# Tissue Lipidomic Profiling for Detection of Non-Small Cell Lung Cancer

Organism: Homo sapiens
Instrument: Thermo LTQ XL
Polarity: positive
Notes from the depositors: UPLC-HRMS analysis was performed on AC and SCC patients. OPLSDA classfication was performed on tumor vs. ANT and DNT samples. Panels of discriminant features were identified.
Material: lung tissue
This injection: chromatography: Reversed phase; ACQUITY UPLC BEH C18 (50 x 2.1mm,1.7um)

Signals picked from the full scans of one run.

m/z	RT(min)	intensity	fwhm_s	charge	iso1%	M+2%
328.3208	2.03	4.4e6	11	1	19	-
835.5859	2.03	2.8e6	9	2	87	-
563.0686	2.03	1.8e6	8	3	97	-
429.4049	2.03	6.0e5	16	-	-	-
139.6069	2.03	5.8e5	9	-	-	-
837.0892	2.03	5.1e5	8	-	-	-
813.5728	2.05	3.0e6	8	2	94	-
548.3938	2.05	1.8e6	8	3	116	-
167.0127	2.05	1.8e6	183	-	-	-
656.5300	2.05	7.0e5	8	-	-	-
791.5597	2.09	3.7e6	9	2	80	-
533.7177	2.09	1.5e6	9	3	60	-
442.4018	2.09	1.1e6	28	-	-	-
628.1947	2.09	1.1e6	8	1	63	46
376.3418	2.09	7.0e5	8	-	-	-
769.5465	2.10	3.8e6	8	2	76	-
580.4188	2.10	1.9e6	6	1	42	-
457.2765	2.10	1.7e6	25	-	-	-
381.2974	2.10	1.2e6	7	-	-	-
565.5664	2.12	3.4e6	7	1	37	-
519.0427	2.12	9.8e5	8	3	96	-
424.1641	2.12	8.5e5	12	-	-	-
409.2734	2.12	5.4e5	10	-	-	-
747.5330	2.14	3.9e6	9	2	76	-
500.4306	2.14	3.1e6	10	1	32	-
358.2770	2.14	1.7e6	7	1	22	-
383.3130	2.14	1.6e6	10	1	33	-
951.6376	2.14	9.3e5	6	-	-	-
654.4481	2.14	8.5e5	7	1	56	-
344.2616	2.14	7.2e5	10	-	-	-
632.5243	2.14	6.0e5	9	-	-	-
476.3404	2.14	6.0e5	7	-	-	-
325.3211	2.16	6.0e6	9	1	23	-
725.5200	2.16	3.8e6	10	2	81	-
361.3310	2.16	1.1e6	8	-	-	-
485.5038	2.16	9.5e5	12	-	-	-
524.4063	2.16	9.5e5	8	-	-	-
455.3341	2.16	6.5e5	14	-	-	-
306.2768	2.16	6.0e5	8	-	-	-
318.2403	2.16	5.5e5	56	-	-	-
332.2921	2.18	3.1e6	9	1	24	-
578.4177	2.18	2.9e6	14	-	-	-
295.1724	2.18	2.6e6	8	1	20	-
112.0872	2.18	2.4e6	30	-	-	-
344.3520	2.18	2.1e6	9	1	19	-
526.4466	2.18	1.5e6	13	1	29	-
568.4777	2.18	6.0e5	9	-	-	-
293.2836	2.20	5.2e6	16	1	24	-
480.3446	2.20	3.7e6	9	1	32	-
703.5071	2.20	3.4e6	10	2	68	-
500.4670	2.20	2.9e6	11	1	38	-
568.3604	2.20	6.6e5	8	-	-	-
394.2625	2.20	6.3e5	16	-	-	-
268.2633	2.20	6.1e5	13	-	-	-
721.3556	2.24	5.3e6	8	1	55	14
699.3738	2.24	2.4e6	8	1	42	-
565.3009	2.24	1.6e6	8	1	38	-
737.3293	2.24	1.5e6	8	1	54	26
790.5579	2.24	7.9e5	25	-	-	-
310.2864	2.24	7.6e5	13	-	-	-
524.4516	2.24	7.0e5	9	-	-	-
681.4939	2.26	3.8e6	9	2	61	-
591.5820	2.26	3.6e6	20	1	43	-
534.4515	2.26	3.5e6	11	1	35	-
579.4212	2.26	1.2e6	11	-	-	-
490.3559	2.26	7.7e5	11	-	-	-
431.2280	2.26	6.0e5	9	-	-	-
757.4270	2.28	1.0e6	11	-	-	-
427.3395	2.28	8.0e5	12	-	-	-
552.4621	2.28	6.4e5	11	-	-	-
659.4810	2.30	3.3e6	11	2	74	-
342.3726	2.30	7.0e5	17	-	-	-
342.3362	2.30	5.8e5	13	-	-	-
510.3554	2.32	5.6e6	10	1	34	-
480.4257	2.32	6.6e5	8	-	-	-
637.4680	2.33	3.1e6	10	2	87	-
536.3711	2.33	2.2e6	14	1	34	-
298.3102	2.33	1.5e6	11	-	-	-
788.5431	2.33	6.1e5	9	-	-	-
125.9863	2.33	5.2e5	164	-	-	-
470.4202	2.35	9.2e6	11	1	34	5
391.2840	2.35	8.5e6	13	1	28	-
372.2928	2.35	4.4e6	10	1	20	-
496.4358	2.35	3.4e6	11	1	37	-
149.0233	2.35	2.7e6	23	-	-	-
615.4551	2.35	2.6e6	10	2	78	-
604.4334	2.35	2.5e6	11	1	41	-
645.6289	2.35	1.9e6	9	1	49	-
279.1590	2.35	1.2e6	126	1	22	-
319.2989	2.35	1.0e6	8	-	-	-
413.2661	2.35	1.0e6	35	-	-	-
367.3356	2.35	9.2e5	9	1	24	-
209.0808	2.35	7.9e5	22	-	-	-
191.0702	2.35	6.2e5	32	-	-	-
324.3260	2.39	1.1e6	23	-	-	-
950.6345	2.41	4.3e6	10	1	65	21
312.3260	2.41	1.8e6	10	1	18	-
401.3412	2.41	1.8e6	8	1	32	-
742.6364	2.41	1.3e6	7	1	41	-
747.5912	2.41	1.3e6	7	1	47	-
400.3785	2.41	1.2e6	10	-	-	-
971.5629	2.41	7.4e5	10	1	73	-
1168.8499	2.41	5.2e5	9	1	62	-
593.4419	2.43	2.4e6	10	2	66	-
955.5899	2.43	8.3e5	11	1	69	-
1124.8233	2.43	5.6e5	7	1	69	-
571.4289	2.45	2.3e6	10	2	63	-
371.3154	2.47	2.8e6	9	1	21	-
568.4274	2.47	1.2e6	15	-	-	-
482.4566	2.47	9.6e5	18	1	38	-
562.3870	2.47	7.1e5	13	1	40	-
549.4133	2.48	2.1e6	14	2	50	-
590.5140	2.48	8.4e5	10	1	46	-
596.4152	2.48	8.1e5	9	1	31	-
393.2979	2.48	7.2e5	12	-	-	-
1080.7976	2.48	6.5e5	8	1	63	-
522.4518	2.48	5.5e5	12	1	49	-
536.4073	2.50	1.4e6	12	1	31	-
562.4225	2.50	6.1e5	13	1	43	-
630.4491	2.54	2.8e6	12	1	37	-
527.4028	2.54	1.8e6	10	2	51	-
165.0910	2.54	6.4e5	19	-	-	-
1036.7719	2.54	6.0e5	10	1	69	-
368.4249	2.56	7.0e6	15	1	28	4
490.4253	2.58	4.5e6	20	1	35	-
505.3896	2.58	1.3e6	9	2	58	-
992.7451	2.58	6.4e5	11	1	74	-
479.3729	2.58	5.4e5	10	-	-	-
436.3419	2.60	7.3e5	9	-	-	-
550.4149	2.60	5.6e5	15	-	-	-
948.7190	2.62	7.6e5	8	1	57	-
538.4231	2.64	4.7e6	12	1	31	7
564.4388	2.64	4.0e6	13	1	33	-
483.3768	2.64	8.9e5	10	2	58	-
462.3570	2.64	7.2e5	9	-	-	-
290.2839	2.64	7.1e5	10	-	-	-
622.4442	2.66	1.6e6	13	1	37	-
582.3765	2.66	1.4e6	17	1	35	-
608.3918	2.66	6.8e5	18	1	36	-
592.4338	2.66	6.4e5	10	-	-	-
494.3603	2.69	5.3e6	12	1	28	-
904.6927	2.69	1.0e6	9	1	45	-
632.4553	2.72	2.3e6	10	1	46	18
520.3759	2.72	1.5e6	10	1	31	-
473.3178	2.73	4.0e6	9	1	37	5
195.1227	2.73	6.6e5	49	-	-	-
419.3729	2.75	2.6e6	11	1	27	-
457.3288	2.75	1.0e6	11	1	30	-
860.6663	2.75	1.0e6	9	1	44	-
567.3806	2.75	6.2e5	9	1	34	-
436.3996	2.77	1.7e6	10	1	27	-
538.1446	2.79	9.5e5	10	1	53	37
1006.6611	2.79	9.4e5	9	1	61	-
590.4542	2.81	5.4e6	13	1	37	7
146.9802	2.81	1.0e6	78	-	-	-
816.6398	2.81	8.6e5	10	1	50	-
521.1179	2.81	5.3e5	10	1	50	-
496.3765	2.85	8.8e5	13	1	30	-
163.0977	2.85	6.9e5	52	-	-	-
610.4310	2.87	3.6e6	10	1	42	15
489.3125	2.87	1.6e6	8	1	25	-
130.1591	2.87	1.4e6	47	-	-	-
772.6140	2.87	9.1e5	10	1	51	-
648.4592	2.87	8.3e5	38	-	-	-
546.3910	2.88	7.7e5	12	1	36	-
102.1281	2.92	2.3e6	122	1	10	-
172.2058	2.94	1.0e6	75	-	-	-
728.5877	2.94	9.4e5	10	1	41	-
148.0868	2.94	5.2e5	103	-	-	-
122.0714	2.96	1.0e6	81	-	-	-
136.0869	2.96	7.7e5	125	-	-	-
124.0871	3.00	2.1e6	135	-	-	-
586.4678	3.02	5.9e6	12	1	45	11
684.5616	3.02	1.0e6	10	1	39	-
415.3890	3.02	8.5e5	29	1	27	-
144.9821	3.04	2.3e6	82	-	-	-
429.4047	3.04	1.4e6	31	1	32	-
443.4203	3.04	1.2e6	27	-	-	-
428.3856	3.04	6.4e5	18	-	-	-
405.3360	3.04	5.9e5	15	-	-	-
702.2132	3.06	7.6e5	11	1	61	45
642.4359	3.08	2.4e6	11	1	41	-
554.4779	3.08	8.1e5	11	1	35	-
1038.6858	3.08	6.7e5	5	1	67	-
961.6505	3.08	6.7e5	5	-	-	-
104.0707	3.08	6.1e5	18	-	-	-
683.4617	3.08	5.7e5	9	-	-	-
975.6666	3.09	3.2e6	7	1	74	-
948.6551	3.09	2.8e6	7	1	52	-
103.9591	3.09	2.4e6	8	-	-	-
962.6716	3.09	2.3e6	7	1	74	22
640.5355	3.09	1.1e6	10	1	39	-
163.1116	3.09	8.8e5	7	-	-	-
147.0803	3.09	7.3e5	7	-	-	-
250.1776	3.09	6.9e5	42	-	-	-
319.3038	3.09	6.0e5	86	-	-	-
527.3002	3.09	5.7e5	8	1	40	-
766.4521	3.09	5.3e5	7	1	48	-
932.6243	3.11	1.4e6	8	1	78	-
468.5135	3.11	1.1e6	12	1	32	-
540.4261	3.15	2.2e6	20	1	39	-
528.4625	3.15	1.8e6	19	1	29	-
623.6446	3.15	1.1e6	8	1	42	-
103.8454	3.15	6.0e5	11	-	-	-
488.3941	3.17	4.3e6	12	1	31	7
327.2525	3.17	1.4e6	11	-	-	-
552.4390	3.17	1.0e6	12	1	35	-
596.5092	3.17	9.7e5	12	-	-	-
353.3519	3.17	9.4e5	11	-	-	-
411.3439	3.17	8.2e5	12	-	-	-
619.6134	3.17	6.7e5	16	-	-	-
578.4540	3.17	6.3e5	12	-	-	-
321.3149	3.19	4.7e6	13	1	27	-
584.5036	3.19	9.4e5	11	1	44	-
355.3681	3.19	7.2e5	18	-	-	-
950.6344	3.19	6.8e5	10	1	85	-
360.3232	3.21	3.8e6	9	1	25	-
826.5948	3.21	9.6e5	16	1	61	-
303.3041	3.21	8.1e5	10	1	26	-
791.5621	3.21	7.5e5	19	-	-	-
534.4875	3.21	5.3e5	20	-	-	-
338.3202	3.22	2.0e6	14	1	22	-
774.5629	3.22	1.9e6	17	1	41	-
338.3248	3.22	1.8e6	9	-	-	-
596.3915	3.22	9.3e5	11	1	40	-
528.4982	3.24	3.9e6	17	1	34	8
492.3713	3.24	1.4e6	9	1	35	-
834.5266	3.24	1.1e6	17	1	62	20
304.2995	3.24	9.9e5	18	-	-	-
508.3759	3.24	6.1e5	9	1	37	-
240.2319	3.24	5.3e5	23	-	-	-
691.5379	3.24	5.1e5	12	-	-	-
624.4462	3.26	3.3e6	9	1	36	9
552.4827	3.26	1.3e6	9	1	34	-
790.5585	3.26	1.3e6	22	-	-	-
647.6440	3.26	1.0e6	17	-	-	-
386.3990	3.26	1.0e6	18	1	32	-
542.4419	3.26	6.7e5	8	1	35	-
368.3521	3.26	6.0e5	38	-	-	-
621.6286	3.26	5.4e5	19	-	-	-
474.3938	3.30	1.8e6	9	1	40	-
814.5583	3.31	9.5e5	23	-	-	-
674.4751	3.31	9.5e5	19	1	36	-
816.5735	3.31	5.6e5	35	1	58	-
508.4569	3.33	1.4e6	8	1	29	-
568.4273	3.33	1.0e6	16	1	52	-
419.3152	3.33	9.4e5	26	1	45	-
452.3215	3.35	7.3e6	170	1	27	-
524.4671	3.35	6.5e6	10	1	33	6
538.3864	3.35	5.4e6	12	1	27	5
550.3921	3.35	3.8e6	13	1	40	7
564.4020	3.35	3.8e6	12	-	-	-
565.4042	3.35	3.2e6	12	1	42	-
486.4787	3.35	2.5e6	16	-	-	-
165.0909	3.35	1.3e6	14	-	-	-
429.3727	3.35	8.4e5	11	1	32	-
784.5470	3.35	5.1e5	14	1	54	-
717.5536	3.37	5.5e5	10	-	-	-
867.5161	3.39	4.0e6	11	1	59	-
387.2795	3.39	7.1e5	9	-	-	-
359.2577	3.39	5.3e5	40	-	-	-
889.4980	3.41	1.6e6	12	1	48	18
464.4306	3.41	1.0e6	8	1	26	-
428.4096	3.41	5.4e5	10	-	-	-
694.5011	3.44	4.3e6	10	1	46	11
750.5054	3.44	1.1e6	17	1	34	-
810.5634	3.44	9.9e5	10	1	48	-
683.4625	3.46	8.3e6	9	1	34	6
625.4094	3.46	7.4e6	8	1	45	11
560.5034	3.46	3.4e6	10	1	40	9
656.4516	3.46	1.9e6	8	1	53	-
710.4991	3.46	1.9e6	8	-	-	-
849.5058	3.46	1.9e6	12	1	65	-
647.3912	3.46	1.5e6	9	1	43	-
684.4855	3.46	1.2e6	9	-	-	-
590.4182	3.46	1.0e6	12	1	47	-
685.4876	3.46	9.9e5	8	-	-	-
505.3521	3.46	6.4e5	7	-	-	-
663.3655	3.46	6.4e5	8	-	-	-
976.6484	3.46	5.8e5	6	1	66	-
148.0868	3.46	5.3e5	69	-	-	-
420.4045	3.48	6.7e5	8	-	-	-
510.4878	3.50	3.2e6	19	1	35	-
590.4539	3.50	2.2e6	12	1	36	-
734.5322	3.50	5.5e5	22	-	-	-
698.4996	3.50	5.4e5	7	-	-	-
647.5117	3.52	9.0e6	13	1	38	8
670.4675	3.52	5.1e6	8	1	42	10
443.4205	3.52	1.5e6	16	1	31	-
711.4967	3.52	1.1e6	15	-	-	-
564.4381	3.52	9.4e5	12	1	36	-
378.3339	3.52	9.1e5	86	-	-	-
653.4405	3.52	9.1e5	7	1	65	-
668.4515	3.52	7.8e5	13	1	69	-
669.4927	3.52	5.4e5	9	-	-	-
519.3671	3.52	5.3e5	9	-	-	-
493.3495	3.54	2.6e6	8	1	30	-
429.4043	3.54	1.5e6	17	-	-	-
327.2527	3.54	1.2e6	11	-	-	-
415.3891	3.54	1.0e6	16	-	-	-
658.4806	3.54	8.1e5	16	1	50	-
509.3239	3.54	5.5e5	8	-	-	-
488.3942	3.56	7.2e6	8	1	31	6
865.4980	3.60	1.1e6	11	1	55	-
361.2733	3.62	7.5e6	32	-	-	-
468.4773	3.62	3.2e6	12	1	36	-
722.5326	3.62	2.4e6	11	1	35	-
464.3727	3.62	1.3e6	9	1	28	-
476.3766	3.62	1.1e6	9	-	-	-
186.0437	3.62	7.9e5	203	-	-	-
793.5001	3.62	6.9e5	15	1	42	-
886.5580	3.64	6.2e6	9	1	53	19
620.4646	3.64	5.3e6	11	1	43	10
843.5161	3.64	3.8e6	12	1	48	-
600.5557	3.64	2.2e6	11	1	44	-
810.5265	3.64	1.8e6	15	1	54	-
366.1086	3.64	1.5e6	44	-	-	-
570.4421	3.64	1.5e6	9	1	53	-
869.5312	3.64	1.3e6	11	-	-	-
517.3441	3.64	1.2e6	7	1	26	-
554.3872	3.64	8.5e5	12	-	-	-
388.2700	3.64	5.8e5	7	-	-	-
392.2873	3.64	5.8e5	54	-	-	-
705.5542	3.64	5.6e5	13	1	54	-
588.5346	3.64	5.5e5	14	-	-	-
352.3572	3.64	5.4e5	9	-	-	-
594.4491	3.66	8.0e6	11	1	32	6
825.5057	3.66	1.5e6	11	1	63	-
614.4515	3.66	1.2e6	18	1	48	-
1119.3648	3.66	8.6e5	7	3	105	-
335.2577	3.66	8.1e5	24	-	-	-
588.4360	3.66	6.4e5	16	-	-	-
442.4001	3.68	6.6e6	21	1	26	-
548.4071	3.68	5.9e6	9	1	28	-
700.4904	3.68	4.7e6	16	1	39	-
610.4075	3.68	4.4e6	14	1	36	8
663.4530	3.68	8.2e5	91	1	55	-
768.5528	3.70	1.4e6	12	1	46	-
419.3516	3.70	1.2e6	9	-	-	-
819.5161	3.72	7.6e6	12	1	51	-
522.3915	3.72	2.9e6	11	1	33	-
612.1629	3.72	2.1e6	9	1	52	44
786.5271	3.72	9.3e5	28	1	48	-
801.5053	3.76	3.1e6	13	1	47	15
776.5228	3.76	2.4e6	15	1	53	-
362.2767	3.76	2.3e6	30	-	-	-
990.6651	3.76	8.5e5	7	1	60	-
764.5461	3.76	6.9e5	15	-	-	-
738.5049	3.76	6.0e5	11	-	-	-
470.4561	3.76	5.3e5	22	-	-	-
618.4853	3.78	4.7e6	11	1	44	10
750.5634	3.78	3.0e6	15	1	48	11
841.4982	3.78	2.0e6	14	1	53	-
598.5042	3.78	1.3e6	9	1	50	-
469.3862	3.78	1.2e6	9	1	25	-
400.4148	3.78	7.5e5	16	-	-	-
646.4800	3.78	5.9e5	12	-	-	-
756.5163	3.78	5.6e5	11	-	-	-
368.3883	3.80	3.5e6	11	1	26	-
498.4876	3.80	2.6e6	11	1	35	-
552.4022	3.80	1.4e6	12	1	32	-
550.4236	3.80	1.3e6	9	1	36	-
578.4175	3.80	5.6e5	8	-	-	-
852.5542	3.81	2.8e6	9	1	54	17
422.3029	3.81	2.1e6	57	-	-	-
524.4075	3.81	1.1e6	12	1	34	-
493.5088	3.81	8.7e5	18	1	39	-
1125.6884	3.81	7.6e5	11	1	64	-
212.2371	3.81	7.1e5	16	-	-	-
381.0790	3.83	1.5e6	42	-	-	-
792.5739	3.83	1.3e6	16	1	54	-
205.0681	3.83	8.0e5	39	-	-	-
822.5644	3.83	7.1e5	41	1	48	-
546.4878	3.83	6.3e5	27	-	-	-
682.3265	3.83	5.8e5	8	-	-	-
443.4204	3.85	1.4e6	46	1	38	-
415.3891	3.85	1.1e6	48	1	30	-
708.5165	3.85	9.2e5	11	1	42	-
653.4406	3.87	8.3e6	9	1	43	11
711.4935	3.87	7.5e6	9	1	34	8
776.5790	3.87	7.1e6	11	1	44	11
698.4985	3.87	2.3e6	8	1	48	-
738.5316	3.87	2.1e6	9	1	47	-
684.4835	3.87	1.9e6	8	1	41	-
770.5327	3.87	1.7e6	23	1	50	-
311.2578	3.87	1.6e6	46	1	26	-
675.4222	3.87	1.3e6	9	1	55	-
712.5167	3.87	1.2e6	9	1	73	-
649.5273	3.87	1.1e6	11	-	-	-
803.5428	3.87	9.4e5	14	-	-	-
735.5645	3.87	7.4e5	11	-	-	-
691.3958	3.87	5.8e5	8	1	55	-
423.3063	3.87	5.3e5	42	-	-	-
122.0813	3.89	5.6e6	70	1	6	-
442.4243	3.89	1.6e6	11	-	-	-
812.5433	3.91	7.0e6	15	1	48	-
774.5635	3.91	2.4e6	16	1	49	-
891.5128	3.91	1.0e6	13	1	58	-
925.5192	3.91	6.1e5	9	-	-	-
564.4983	3.93	1.5e6	9	1	39	-
